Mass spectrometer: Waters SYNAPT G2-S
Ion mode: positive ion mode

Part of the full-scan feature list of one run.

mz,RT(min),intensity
284.294,7.51,2.3e2
696.454,7.51,1.8e2
170.090,7.51,1.8e2
252.025,7.51,1.8e2
157.997,7.51,1.5e2
279.864,7.51,1.3e2
103.950,7.52,1.5e2
158.185,7.53,3.9e2
111.961,7.53,2.2e2
145.029,7.53,1.6e2
262.855,7.56,1.8e2
307.858,7.56,1.1e2
131.943,7.60,2.7e2
127.972,7.60,2.2e2
114.084,7.60,1.5e2
163.033,7.60,1.5e2
287.124,7.63,3.0e2
236.934,7.63,2.0e2
117.083,7.63,1.9e2
144.074,7.63,1.3e2
145.064,7.65,1.8e2
257.190,7.67,2.4e2
161.090,7.69,1.9e2
115.974,7.69,1.1e2
301.058,7.72,2.4e2
135.985,7.72,2.2e2
213.164,7.72,2.0e2
181.102,7.72,1.1e2
199.091,7.75,3.9e2
97.955,7.75,3.4e2
94.958,7.75,3.2e2
101.052,7.75,2.3e2
135.074,7.75,2.0e2
214.136,7.75,2.0e2
209.111,7.75,9.9e1
291.111,7.78,4.2e2
158.185,7.78,4.1e2
158.955,7.78,1.4e2
191.936,7.84,2.9e2
281.049,7.84,1.7e2
